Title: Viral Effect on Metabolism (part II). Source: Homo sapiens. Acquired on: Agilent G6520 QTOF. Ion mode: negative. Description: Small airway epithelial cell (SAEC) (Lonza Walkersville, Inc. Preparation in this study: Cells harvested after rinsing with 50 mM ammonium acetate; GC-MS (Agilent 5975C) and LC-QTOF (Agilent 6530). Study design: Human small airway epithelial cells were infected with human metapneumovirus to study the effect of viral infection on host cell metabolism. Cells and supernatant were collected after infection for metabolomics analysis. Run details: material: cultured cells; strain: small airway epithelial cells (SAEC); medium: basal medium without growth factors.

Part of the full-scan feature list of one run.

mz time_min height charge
132.998 14.88 2.8e3 -
447.274 15.02 5.8e3 -
391.249 15.03 2.9e3 -
435.286 15.10 5.6e3 -
232.925 15.17 5.6e3 -
388.970 15.25 2.6e3 -
329.030 15.30 1.7e4 1
489.284 15.43 3.4e3 -
205.056 15.45 2.9e3 -
238.979 15.53 9.3e3 -
130.994 15.55 5.8e3 -
187.098 15.55 2.5e3 -
982.994 15.57 3.6e4 1
966.997 15.57 2.0e4 1
1033.988 15.57 1.2e4 1
1040.036 15.57 1.1e4 1
996.009 15.57 9.9e3 -
1176.235 15.57 7.9e3 1
955.973 15.57 7.5e3 -
705.991 15.57 6.6e3 1
120.037 15.57 5.5e3 -
253.217 15.57 2.9e3 -
117.020 15.62 3.7e4 1
71.015 15.62 8.0e3 -
73.031 15.62 4.7e3 -
139.000 15.62 2.9e3 -
152.047 15.62 2.8e3 -
147.031 15.62 2.7e3 -
133.015 15.63 2.0e5 1
115.004 15.63 4.3e4 1
236.988 15.63 2.6e3 -
542.068 15.68 5.9e3 1
585.074 15.68 2.9e3 1
188.982 15.72 1.0e4 1
696.139 15.73 4.8e3 1
712.137 15.73 2.8e3 1
229.012 15.75 3.2e4 1
96.970 15.78 1.1e4 -
247.048 15.78 4.0e3 -
678.096 15.80 3.0e3 1
271.031 15.82 2.9e3 -
265.043 15.83 4.8e4 -
525.073 15.83 3.7e3 -
264.040 15.83 3.4e3 -
555.081 15.83 2.8e3 -
698.121 15.85 1.2e4 1
138.982 15.85 5.6e3 -
519.052 15.85 4.7e3 -
525.069 15.85 4.3e3 -
259.023 15.87 8.0e4 1
289.033 15.87 6.0e4 1
368.061 15.87 8.1e3 -
549.062 15.87 5.1e3 1
391.572 15.88 1.2e4 2
806.127 15.88 1.0e4 -
199.001 15.88 4.9e3 -
784.149 15.90 1.5e5 1
363.017 15.90 2.9e3 -
356.990 15.92 6.3e3 -
822.105 15.92 5.3e3 1
387.001 15.92 3.8e3 -
363.011 15.92 2.5e3 -
807.131 15.93 3.8e3 -
118.943 15.93 3.1e3 -
297.061 15.97 5.6e3 -
255.036 15.97 3.0e3 -
664.116 16.02 3.7e3 1
254.013 16.02 2.5e3 -
313.054 16.02 2.5e3 -
247.051 16.03 3.1e3 -
463.291 16.15 2.8e3 -
346.055 16.22 1.2e4 1
165.020 16.33 8.8e5 1
121.030 16.33 7.2e5 1
77.040 16.33 4.5e4 1
187.001 16.33 1.0e4 1
353.028 16.33 7.2e3 1
202.976 16.35 4.9e3 -
186.993 16.57 2.5e3 -
249.016 16.60 3.0e3 -
247.058 16.63 3.0e3 -
391.251 16.78 2.5e3 -
181.012 16.83 2.9e3 -
463.294 16.85 3.3e3 1
489.284 16.85 2.6e3 -
475.302 16.95 2.5e3 -
362.050 17.07 5.6e4 1
384.032 17.07 4.4e3 -
400.005 17.07 2.7e3 1
194.906 17.17 2.4e3 -
476.334 17.18 5.1e3 -
489.288 17.23 2.9e3 -
423.275 17.30 2.6e3 -
449.290 17.43 6.3e3 -
433.295 17.45 3.4e4 -
249.021 17.52 3.5e3 -
253.070 17.52 3.1e3 -
391.251 17.55 2.7e3 -
448.270 17.58 2.6e3 -
487.283 17.62 2.8e3 -
450.314 17.65 3.6e3 -
247.052 17.67 3.6e3 -
297.000 17.73 7.1e3 -
275.018 17.75 7.5e4 1
312.976 17.75 5.2e3 1
249.023 17.82 3.0e3 -
764.049 17.92 1.1e4 1
742.068 17.93 1.2e5 1
780.024 17.93 6.8e3 1
343.018 17.93 6.3e3 -
197.040 17.95 7.0e4 -
620.019 17.95 3.3e4 1
309.507 17.95 8.3e3 2
116.026 17.95 8.3e3 -
129.020 17.95 5.6e3 -
154.994 17.95 5.2e3 1
147.030 17.95 3.1e3 -
191.020 17.97 2.0e5 1
173.007 17.97 2.5e4 1
117.019 17.97 6.0e3 -
111.009 17.97 5.8e3 -
193.047 17.98 4.5e3 -
214.998 17.98 3.5e3 -
213.002 17.98 2.6e3 -
249.023 18.10 2.6e3 -
226.942 18.17 5.8e3 1
392.960 18.17 5.2e3 -
288.959 18.17 2.5e3 -
184.986 18.18 1.1e5 1
370.978 18.18 2.4e4 1
206.968 18.18 1.3e4 -
222.941 18.18 7.3e3 -
408.933 18.18 3.8e3 -
96.970 18.20 2.7e3 -
423.277 18.40 2.6e3 -
249.023 18.47 3.0e3 -
292.891 18.47 2.5e3 -
365.228 18.48 3.2e3 1
434.297 18.52 9.8e3 -
390.045 18.53 2.9e3 -
391.251 18.57 2.5e3 -
247.050 18.58 3.6e3 -
487.282 18.58 2.9e3 -
202.054 18.58 2.6e3 1
166.975 18.68 4.1e3 -
364.238 18.75 3.1e3 -
426.021 18.78 1.5e5 1
441.040 18.78 1.4e4 -
448.002 18.78 9.5e3 1
440.039 18.78 2.9e3 -
463.976 18.80 5.5e3 1
346.056 18.80 2.5e3 -
503.998 18.82 4.1e3 -
253.069 18.88 3.2e3 -
463.293 18.98 3.3e3 -
249.025 19.00 3.0e3 -
186.976 19.03 2.5e3 -
423.278 19.05 2.7e3 -
365.230 19.07 2.9e3 -
407.280 19.12 2.2e4 -
408.281 19.17 6.5e3 -
247.050 19.18 3.7e3 -
489.285 19.23 2.5e3 -
318.262 19.37 5.0e3 -
360.970 19.37 3.9e3 -
376.943 19.37 2.8e3 -
338.989 19.38 3.7e4 1
463.292 19.45 3.0e3 -
442.016 19.60 7.2e3 1
665.039 19.60 4.0e3 1
808.118 19.63 1.2e5 1
403.556 19.63 1.0e5 2
830.099 19.63 1.1e4 1
846.073 19.63 6.3e3 1
433.539 19.63 5.3e3 1
422.532 19.63 2.9e3 2
388.542 19.63 2.6e3 -
414.546 19.65 5.0e3 2
134.048 19.67 4.4e3 -
776.105 19.68 1.1e4 1
387.549 19.68 9.3e3 2
527.992 19.68 5.1e3 -
744.082 19.77 1.4e4 1
371.539 19.78 6.6e3 2
456.991 19.82 2.8e3 -
461.291 19.82 2.7e3 -
766.093 19.82 2.5e3 -
253.070 19.87 3.4e3 -
382.549 19.87 2.7e3 -
209.069 19.88 3.4e3 -
247.052 19.97 3.3e3 -
391.250 20.03 2.4e3 -
275.220 20.18 2.8e4 1
406.542 20.52 5.8e3 2
253.021 20.53 8.2e3 -
527.966 20.63 6.7e3 1
505.987 20.65 5.4e4 1
426.021 20.65 6.0e3 1
516.021 20.65 2.6e3 -
543.941 20.67 3.8e3 1
502.950 20.80 2.7e3 -
196.995 20.93 3.8e3 -
210.916 20.93 3.0e3 -
271.031 21.12 4.2e3 -
136.937 21.13 1.4e4 -
247.050 21.13 3.8e3 -
193.054 21.17 4.5e3 -
234.923 21.18 3.0e3 -
156.947 21.20 4.8e3 -
249.025 21.25 3.0e3 -
209.069 21.25 3.0e3 -
312.986 21.25 2.9e3 -
330.997 21.28 2.5e3 -
196.994 21.30 3.6e3 -
154.948 21.32 5.0e4 -
173.958 21.32 9.4e3 -
258.921 21.32 6.7e3 -
285.047 21.33 8.4e3 -
194.940 21.33 4.3e3 -
336.898 21.35 7.2e3 -
155.947 21.35 5.5e3 -
233.924 21.35 3.1e3 -
461.287 21.35 2.5e3 -
310.902 21.37 3.8e3 -
174.956 21.38 7.8e3 -
318.278 21.45 4.0e3 -
407.301 21.47 1.7e4 1
522.008 21.47 1.7e4 1
119.025 21.47 1.0e4 1
253.035 21.47 7.8e3 -
581.397 21.47 7.2e3 1
193.065 21.47 5.0e3 1
233.059 21.47 4.8e3 1
310.918 21.47 4.0e3 -
247.063 21.47 3.6e3 -
233.937 21.47 3.6e3 -
210.930 21.47 3.0e3 -
543.986 21.47 2.9e3 -
116.970 21.47 2.8e3 -
175.054 21.48 1.3e5 -
207.082 21.48 5.8e4 1
275.235 21.48 2.3e4 1
136.946 21.48 1.6e4 -
336.915 21.48 8.3e3 -
285.114 21.48 6.7e3 1
253.084 21.48 4.1e3 1
416.291 21.48 3.8e3 -
447.297 21.48 3.6e3 -
599.403 21.48 2.4e3 -
165.029 21.50 9.0e4 1
285.063 21.50 8.5e3 1
449.312 21.50 4.4e3 -
607.413 21.50 3.9e3 -
232.938 21.52 2.0e4 -
258.935 21.52 7.0e3 -
459.333 21.52 3.0e3 -
121.030 21.57 7.0e4 -
166.023 21.58 8.4e3 1
77.041 21.60 5.2e3 -
450.314 21.80 2.7e3 -
210.918 23.15 3.9e3 -
210.917 23.26 3.7e3 -
257.925 23.43 2.8e3 -
335.902 23.48 4.4e3 -
208.935 23.51 3.1e3 -
210.918 23.61 4.1e3 -
356.994 23.61 3.1e3 -
210.920 23.78 3.3e3 -
249.029 23.80 3.5e3 -
271.079 23.81 2.6e3 -
258.921 23.85 9.2e3 -
336.898 23.88 1.5e4 -
116.963 23.88 3.5e3 -
338.897 23.88 3.2e3 -
286.048 24.00 2.5e3 -
286.912 24.10 3.5e3 -
325.020 24.11 2.9e3 1
138.938 24.11 2.8e3 -
234.923 24.31 4.7e3 -
292.891 24.48 1.7e4 -
396.864 24.50 6.7e3 -
294.890 24.56 3.5e3 -
337.898 24.65 4.3e3 -
232.925 24.66 3.2e4 -
186.975 24.68 5.0e3 -
132.936 24.76 2.9e3 -
474.841 24.78 3.5e3 -
249.026 24.80 3.8e3 -
249.026 25.06 3.4e3 -
192.904 25.06 2.6e3 -
214.915 25.11 3.1e3 -
274.881 25.21 3.6e3 -
370.868 25.26 4.3e3 -
310.902 25.38 8.1e3 -
312.987 25.48 5.6e3 -
345.014 25.51 3.7e3 -
249.027 25.56 3.2e3 -
194.940 25.58 5.6e3 -
233.925 25.93 5.3e3 -
293.891 26.01 4.0e3 -
352.857 26.15 3.9e3 -
210.918 26.21 3.8e3 -
330.998 26.23 4.4e3 -
249.028 26.40 3.6e3 -
156.947 26.41 7.1e3 -
173.958 26.45 1.4e4 -
174.957 26.50 1.1e4 -
136.937 26.51 2.1e4 -
172.959 26.53 1.3e5 -
155.948 26.53 8.9e3 -
325.021 26.53 3.7e3 -
154.948 26.58 7.7e4 -
137.937 26.63 2.8e3 -
271.032 26.66 9.5e3 -
423.278 26.76 3.2e3 -
196.996 26.78 5.2e3 -
625.397 26.78 3.2e3 -
608.384 26.80 3.9e3 -
404.234 26.80 2.6e3 1
476.336 26.81 8.2e3 -
287.224 26.81 3.3e3 -
445.291 26.81 3.1e3 -
232.180 26.81 2.7e3 -
446.279 26.81 2.7e3 -
773.469 26.81 2.6e3 -
275.222 26.83 4.1e4 1
230.989 26.83 8.4e3 -
318.263 26.83 7.4e3 -
315.255 26.83 6.7e3 1
591.337 26.83 5.8e3 -
450.314 26.83 5.1e3 -
304.172 26.83 3.7e3 -
301.237 26.83 3.3e3 -
415.281 26.83 2.6e3 -
436.282 26.83 2.5e3 -
407.281 26.85 3.4e4 1
449.291 26.85 9.4e3 -
607.384 26.85 9.3e3 -
599.379 26.85 6.4e3 -
624.406 26.85 3.5e3 -
120.036 26.85 2.7e3 -
511.286 26.85 2.5e3 -
390.255 26.86 1.3e4 -
459.311 26.86 7.7e3 -
365.229 26.86 5.0e3 -
477.327 26.86 3.5e3 -
565.326 26.86 3.3e3 -
433.297 26.88 5.8e4 1
581.369 26.88 1.9e4 1
280.985 26.88 1.1e4 -
416.270 26.88 9.9e3 -
448.268 26.88 4.1e3 -
592.333 26.88 3.7e3 1
254.023 26.88 3.0e3 -
610.351 26.88 2.9e3 -
635.364 26.88 2.6e3 1
420.262 26.88 2.6e3 -
490.309 26.88 2.5e3 -
435.286 26.90 8.9e3 -
755.458 26.90 4.4e3 -
489.296 26.90 3.6e3 -
460.306 26.90 3.0e3 -
261.129 26.90 2.7e3 -
221.033 26.90 2.6e3 -
461.295 26.91 7.5e3 1
447.276 26.91 7.5e3 -
235.184 26.91 7.4e3 -
391.250 26.91 4.6e3 -
583.346 26.91 4.5e3 -
487.286 26.91 3.8e3 -
347.213 26.91 3.7e3 -
419.273 26.91 3.5e3 -
286.049 26.91 3.5e3 -
330.986 26.93 1.2e4 -
364.239 26.93 3.9e3 -
417.271 26.93 3.5e3 -
418.253 26.93 3.1e3 -
406.249 26.93 2.5e3 -
120.032 26.93 2.5e3 -
394.977 26.95 8.3e3 -
609.354 26.95 6.3e3 -
473.286 26.95 4.6e3 1
475.304 26.95 4.1e3 -
307.162 26.95 3.3e3 -
409.276 26.95 2.5e3 -
380.978 26.96 5.4e3 -
444.973 26.96 3.9e3 -
132.999 26.96 3.2e3 -
494.970 26.98 2.5e3 -
555.208 27.00 3.5e3 1
504.237 27.00 3.4e3 -
430.974 27.00 3.2e3 -
445.296 27.00 2.9e3 -
235.047 27.00 2.5e3 -
265.150 27.01 3.2e5 1
439.114 27.01 3.7e3 1
644.960 27.01 2.6e3 -
544.966 27.01 2.6e3 -
232.181 27.01 2.6e3 -
335.190 27.01 2.5e3 -
